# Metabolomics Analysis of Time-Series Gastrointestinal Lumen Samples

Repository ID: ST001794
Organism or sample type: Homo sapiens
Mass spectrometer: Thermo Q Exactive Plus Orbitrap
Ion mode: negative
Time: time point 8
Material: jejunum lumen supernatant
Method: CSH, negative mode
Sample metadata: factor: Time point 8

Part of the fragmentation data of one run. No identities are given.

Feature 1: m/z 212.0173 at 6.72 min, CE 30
92.0490 345; 136.0422 264; 140.9999 309; 146.0959 507; 148.1116 999
156.0111 250

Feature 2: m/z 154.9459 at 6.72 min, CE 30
72.9914 56; 74.0095 10; 141.8381 10; 154.9458 999

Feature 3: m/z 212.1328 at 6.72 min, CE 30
92.0490 324; 134.0264 55; 136.0420 232; 140.9999 358; 146.0959 493
148.1116 999; 156.0111 250

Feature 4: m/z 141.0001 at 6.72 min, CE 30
95.8790 999; 110.2204 909

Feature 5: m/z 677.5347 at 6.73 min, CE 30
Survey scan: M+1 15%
70.0480 677; 83.7184 724; 93.7409 692; 123.5252 790; 200.8996 999
200.9176 898

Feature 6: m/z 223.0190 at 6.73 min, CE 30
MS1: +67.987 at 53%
116.9707 52; 141.0154 999; 141.0518 44; 186.8353 45; 186.9704 41

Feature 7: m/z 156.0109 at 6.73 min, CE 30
78.9717 42; 79.9794 36; 92.0490 475; 156.0109 999

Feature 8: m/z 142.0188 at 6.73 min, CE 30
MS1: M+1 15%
82.0840 999; 87.5462 899; 115.0286 994

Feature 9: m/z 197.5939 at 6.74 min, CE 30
95.5491 405; 115.4580 425; 132.0812 598; 134.0961 999

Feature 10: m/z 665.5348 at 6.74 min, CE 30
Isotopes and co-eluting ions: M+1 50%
86.0332 807; 482.4403 906; 654.2815 999

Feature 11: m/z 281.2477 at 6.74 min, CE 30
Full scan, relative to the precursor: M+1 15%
201.2545 9; 281.2476 999

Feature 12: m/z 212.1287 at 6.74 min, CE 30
92.0490 357; 136.0422 246; 140.9999 375; 146.0960 528; 148.1116 999
156.0109 253

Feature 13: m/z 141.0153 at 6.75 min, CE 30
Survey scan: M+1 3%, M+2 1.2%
71.1478 839; 72.3182 914; 83.3305 999; 93.9026 811; 105.7209 891
109.6372 794

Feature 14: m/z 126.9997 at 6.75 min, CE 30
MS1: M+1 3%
72.4167 784; 76.5655 886; 77.2142 840; 83.0696 813; 108.2568 999

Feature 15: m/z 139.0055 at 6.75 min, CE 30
96.9586 999; 110.4577 42; 139.0051 298

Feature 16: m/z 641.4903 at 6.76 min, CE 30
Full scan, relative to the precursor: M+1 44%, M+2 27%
73.9688 639; 105.0668 459; 304.2047 999; 328.1543 632; 547.7463 535

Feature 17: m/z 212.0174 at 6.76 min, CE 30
92.0490 308; 134.0264 55; 136.0421 233; 141.0000 310; 146.0960 473
148.1116 999; 156.0109 209

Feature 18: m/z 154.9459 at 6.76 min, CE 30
71.1008 14; 72.9914 49; 125.9046 13; 154.9458 999

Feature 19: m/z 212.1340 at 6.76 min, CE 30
92.0491 323; 134.0266 47; 136.0421 223; 140.9999 368; 146.0959 467
148.1116 999; 156.0110 217

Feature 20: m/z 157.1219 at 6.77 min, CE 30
75.0073 90; 93.0526 76; 96.9743 35; 98.9376 167; 113.9245 746
157.1219 999

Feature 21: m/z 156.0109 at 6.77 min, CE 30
78.9719 31; 92.0490 453; 156.0110 999

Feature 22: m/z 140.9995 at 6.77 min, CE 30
75.1821 853; 75.9342 793; 79.3318 862; 91.5174 772; 98.9546 999
105.3681 829

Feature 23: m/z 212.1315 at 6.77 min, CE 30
92.0490 315; 136.0422 225; 140.9999 344; 146.0960 481; 148.1116 999
156.0109 220; 197.1401 47

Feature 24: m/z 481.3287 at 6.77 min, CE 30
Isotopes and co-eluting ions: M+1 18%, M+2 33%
95.6945 838; 139.4578 843; 149.1009 967; 149.4518 786; 156.7607 907
193.3782 772; 465.4765 999

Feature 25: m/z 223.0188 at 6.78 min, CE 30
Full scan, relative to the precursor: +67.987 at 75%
116.9711 40; 141.0152 999; 141.0511 55

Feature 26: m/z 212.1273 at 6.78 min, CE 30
92.0489 313; 136.0422 248; 141.0000 350; 146.0958 487; 148.1117 999
156.0107 209

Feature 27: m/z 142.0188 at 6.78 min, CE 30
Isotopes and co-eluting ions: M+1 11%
92.2958 894; 99.2324 901; 106.3200 891; 128.6120 999

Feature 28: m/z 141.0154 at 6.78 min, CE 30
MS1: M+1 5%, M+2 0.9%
70.8491 852; 77.3984 874; 108.0014 819; 113.2713 999

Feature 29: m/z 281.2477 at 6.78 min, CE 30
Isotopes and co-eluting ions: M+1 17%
116.9707 7; 281.2476 999

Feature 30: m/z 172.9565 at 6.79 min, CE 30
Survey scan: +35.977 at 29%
154.9458 999; 172.9564 203

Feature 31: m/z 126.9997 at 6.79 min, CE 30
82.0880 956; 85.5816 884; 90.8446 999; 120.1638 998

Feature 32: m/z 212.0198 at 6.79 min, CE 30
92.0490 320; 134.0267 51; 136.0422 261; 140.9999 349; 146.0959 493
148.1116 999; 156.0107 214

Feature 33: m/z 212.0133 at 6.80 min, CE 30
92.0490 352; 134.0265 67; 136.0420 242; 141.0000 342; 146.0960 518
148.1116 999; 156.0108 227; 212.0135 77

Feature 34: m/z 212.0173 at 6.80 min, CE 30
92.0490 327; 134.0267 52; 136.0423 230; 141.0000 304; 146.0959 466
148.1116 999; 156.0109 207

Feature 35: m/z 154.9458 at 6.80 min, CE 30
72.9913 52; 85.7870 12; 95.2218 13; 100.6289 11; 104.2563 13
132.8874 12; 135.7293 12; 154.9458 999

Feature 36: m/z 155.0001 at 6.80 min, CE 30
72.9916 999

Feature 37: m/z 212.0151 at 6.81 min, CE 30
92.0489 249; 134.0267 48; 136.0422 227; 140.9999 323; 146.0959 475
148.1116 999; 156.0110 217

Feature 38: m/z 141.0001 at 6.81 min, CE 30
81.4568 897; 96.3098 893; 99.0478 859; 99.9030 919; 115.4161 999

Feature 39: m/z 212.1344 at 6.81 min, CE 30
92.0489 320; 134.0265 78; 136.0423 213; 140.9999 354; 146.0960 486
148.1116 999; 156.0109 215

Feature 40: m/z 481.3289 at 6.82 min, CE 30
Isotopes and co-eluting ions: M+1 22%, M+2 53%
81.0132 837; 109.1116 791; 182.9227 999; 203.8559 963; 429.0051 791

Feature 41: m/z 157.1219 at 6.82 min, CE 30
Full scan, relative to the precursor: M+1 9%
75.0074 87; 93.0526 96; 98.9374 168; 113.9247 826; 157.1219 999

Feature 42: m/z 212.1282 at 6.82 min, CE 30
92.0490 330; 134.0265 61; 136.0424 238; 141.0001 344; 146.0960 493
148.1116 999; 156.0108 195

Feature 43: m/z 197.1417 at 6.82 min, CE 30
103.0700 234; 152.8988 277; 154.9458 999; 176.9279 495; 182.0039 297

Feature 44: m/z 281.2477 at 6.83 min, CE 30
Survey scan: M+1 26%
200.9131 7; 281.2476 999

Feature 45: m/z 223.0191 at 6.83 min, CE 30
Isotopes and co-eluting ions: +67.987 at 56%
110.8578 42; 130.0951 43; 141.0155 999

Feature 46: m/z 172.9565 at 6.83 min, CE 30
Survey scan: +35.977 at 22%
154.9458 999; 172.9565 196

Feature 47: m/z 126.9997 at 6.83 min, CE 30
70.2197 974; 70.7011 964; 70.8001 999; 91.4561 980; 113.2134 944

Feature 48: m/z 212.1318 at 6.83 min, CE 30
92.0489 282; 134.0266 60; 136.0422 237; 141.0002 341; 146.0959 430
148.1116 999; 156.0106 201

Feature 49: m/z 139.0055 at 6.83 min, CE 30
96.9585 999; 107.9383 50; 139.0052 308

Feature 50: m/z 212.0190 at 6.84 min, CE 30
92.0491 283; 134.0265 51; 136.0422 251; 141.0000 378; 146.0959 507
148.1116 999; 156.0110 201

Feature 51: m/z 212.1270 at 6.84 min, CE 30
92.0490 309; 134.0267 54; 136.0421 265; 141.0000 328; 146.0959 509
148.1116 999; 156.0110 256

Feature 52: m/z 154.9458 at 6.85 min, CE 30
72.9916 54; 114.4900 13; 154.9458 999

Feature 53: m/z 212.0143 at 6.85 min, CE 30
92.0489 360; 134.0266 55; 136.0422 244; 140.9999 351; 146.0960 482
148.1116 999; 156.0110 240; 212.0112 72

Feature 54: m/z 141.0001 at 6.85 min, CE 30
85.5752 999; 96.3258 851; 133.1566 791

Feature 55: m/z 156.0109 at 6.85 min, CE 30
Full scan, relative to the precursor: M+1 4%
78.9717 34; 79.9795 29; 92.0490 398; 156.0110 999

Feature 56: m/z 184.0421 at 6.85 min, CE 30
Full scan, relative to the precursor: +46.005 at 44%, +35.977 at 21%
76.9686 27; 94.9791 32; 166.0318 117; 184.0421 999

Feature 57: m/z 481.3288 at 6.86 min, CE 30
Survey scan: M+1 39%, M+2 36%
74.1063 319; 266.0595 238; 285.3391 271; 391.2327 999

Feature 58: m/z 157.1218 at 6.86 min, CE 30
75.0071 59; 93.0524 119; 98.9377 204; 113.0955 40; 113.9247 943
157.1219 999

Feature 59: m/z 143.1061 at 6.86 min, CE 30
84.6887 223; 91.4431 190; 92.1760 203; 143.1067 999

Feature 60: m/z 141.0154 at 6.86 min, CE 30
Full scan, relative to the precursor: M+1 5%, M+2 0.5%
82.0927 791; 104.5541 999; 122.2161 939; 129.2456 791

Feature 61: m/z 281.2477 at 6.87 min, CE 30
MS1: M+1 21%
116.9713 6; 281.2477 999

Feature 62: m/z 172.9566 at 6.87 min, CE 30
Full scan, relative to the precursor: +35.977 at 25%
154.9458 999; 172.9565 198

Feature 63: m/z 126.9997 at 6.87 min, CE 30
87.3181 999; 92.1164 757; 94.0711 771; 110.2525 901

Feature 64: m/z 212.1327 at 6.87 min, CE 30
92.0490 317; 136.0423 243; 140.9999 353; 146.0959 490; 148.1117 999
156.0108 225

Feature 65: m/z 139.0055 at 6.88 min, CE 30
96.9585 999; 139.0051 340

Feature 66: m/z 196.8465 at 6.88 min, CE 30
74.6493 476; 79.2824 478; 90.3469 445; 154.9457 999; 176.9279 912

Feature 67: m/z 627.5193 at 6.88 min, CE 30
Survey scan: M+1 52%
93.7279 778; 170.0261 999; 364.8779 746; 539.7938 913

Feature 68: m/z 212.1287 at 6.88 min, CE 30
92.0490 321; 134.0264 48; 136.0423 260; 141.0000 382; 146.0959 500
148.1116 999; 156.0110 217

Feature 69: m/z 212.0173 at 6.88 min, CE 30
92.0490 309; 136.0422 195; 141.0003 320; 146.0959 489; 148.1116 999
156.0112 221

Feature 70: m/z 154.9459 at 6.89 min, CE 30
72.9913 56; 154.9459 999

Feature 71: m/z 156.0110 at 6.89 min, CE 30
78.9719 29; 92.0490 501; 156.0110 999

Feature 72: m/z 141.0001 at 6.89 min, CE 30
87.1782 949; 89.1441 872; 104.1604 835; 124.6185 999

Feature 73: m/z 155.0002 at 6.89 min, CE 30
72.9914 999; 83.0482 238

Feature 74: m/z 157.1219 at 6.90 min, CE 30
75.0071 116; 93.0523 55; 98.9374 167; 113.9246 784; 157.1219 999

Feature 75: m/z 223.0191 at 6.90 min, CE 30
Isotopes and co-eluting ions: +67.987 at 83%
140.0360 42; 141.0155 999; 191.2247 44

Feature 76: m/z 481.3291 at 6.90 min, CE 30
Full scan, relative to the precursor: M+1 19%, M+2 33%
119.4707 850; 184.7419 865; 203.0998 831; 246.4717 999; 263.6537 934
306.1261 945

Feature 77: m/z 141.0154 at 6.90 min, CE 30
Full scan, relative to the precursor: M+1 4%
104.3327 955; 113.7596 999; 119.3892 981; 121.5449 966

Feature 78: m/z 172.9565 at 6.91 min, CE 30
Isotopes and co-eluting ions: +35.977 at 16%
154.9458 999; 172.9565 195

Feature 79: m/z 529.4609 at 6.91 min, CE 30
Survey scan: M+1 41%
267.2695 7; 529.4608 999

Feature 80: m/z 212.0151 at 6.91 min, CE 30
92.0490 325; 134.0268 50; 136.0421 220; 140.9998 359; 146.0960 517
148.1116 999; 156.0110 233; 212.0116 76

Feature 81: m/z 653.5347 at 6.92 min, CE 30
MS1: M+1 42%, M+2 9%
148.8550 946; 254.9847 956; 333.0846 937; 420.5006 870; 616.2502 999

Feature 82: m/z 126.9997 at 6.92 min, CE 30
126.9039 999

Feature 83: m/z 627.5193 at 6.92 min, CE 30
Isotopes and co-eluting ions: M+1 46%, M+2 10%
201.2514 519; 539.2404 492; 585.8710 472; 627.5183 999

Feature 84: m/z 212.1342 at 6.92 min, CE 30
92.0490 322; 134.0266 65; 136.0420 225; 141.0000 332; 146.0959 470
148.1116 999; 156.0110 227; 212.1333 75

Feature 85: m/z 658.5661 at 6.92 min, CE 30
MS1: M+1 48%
91.0139 541; 120.0123 444; 203.1015 588; 480.2931 999; 502.3760 539
512.8717 555; 594.7708 501

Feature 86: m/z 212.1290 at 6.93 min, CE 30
92.0490 312; 134.0265 65; 136.0422 219; 140.9999 347; 146.0960 516
148.1116 999; 156.0110 235

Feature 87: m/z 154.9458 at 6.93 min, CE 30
72.9913 17; 154.9458 999

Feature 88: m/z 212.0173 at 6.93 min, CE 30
92.0490 322; 134.0266 65; 136.0419 236; 141.0000 351; 146.0960 470
148.1117 999; 156.0110 218

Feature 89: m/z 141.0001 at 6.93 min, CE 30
70.1495 731; 71.4427 769; 90.0304 999; 101.5726 791

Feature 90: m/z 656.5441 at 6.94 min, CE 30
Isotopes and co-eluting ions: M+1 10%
321.2867 790; 470.3058 810; 492.3641 962; 537.5484 999

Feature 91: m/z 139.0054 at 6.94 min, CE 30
96.9585 999; 139.0053 340

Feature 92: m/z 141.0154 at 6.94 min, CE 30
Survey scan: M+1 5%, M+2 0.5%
76.7341 853; 91.4345 999; 99.4559 932; 115.1934 818

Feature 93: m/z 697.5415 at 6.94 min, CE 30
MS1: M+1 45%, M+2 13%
255.2321 631; 281.2476 999; 281.2816 50; 304.2098 112; 505.3206 337
637.4167 46

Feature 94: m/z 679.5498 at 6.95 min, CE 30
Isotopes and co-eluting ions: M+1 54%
244.9629 551; 258.2813 695; 304.2155 999; 650.5698 740

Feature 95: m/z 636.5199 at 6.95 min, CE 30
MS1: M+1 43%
78.6992 930; 147.6579 868; 148.1103 999; 171.5927 806

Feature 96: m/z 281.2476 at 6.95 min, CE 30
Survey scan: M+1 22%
70.3100 13; 281.2477 999

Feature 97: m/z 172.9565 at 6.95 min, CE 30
154.9458 999; 172.9565 213

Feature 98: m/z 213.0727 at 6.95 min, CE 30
92.0490 135; 93.0522 203; 136.0420 148; 141.0001 127; 142.0031 200
147.0995 535; 148.1118 95; 149.1152 999; 156.0110 108; 157.0147 134

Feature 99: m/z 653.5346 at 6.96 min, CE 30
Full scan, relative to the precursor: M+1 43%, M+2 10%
76.0102 473; 160.8535 466; 249.9571 489; 289.3600 467; 304.2138 999
618.1247 486

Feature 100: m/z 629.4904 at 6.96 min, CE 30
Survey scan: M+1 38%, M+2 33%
70.2341 759; 79.2066 772; 131.7379 750; 169.7061 772; 202.2847 882
359.5836 999; 376.1635 925; 618.9035 978
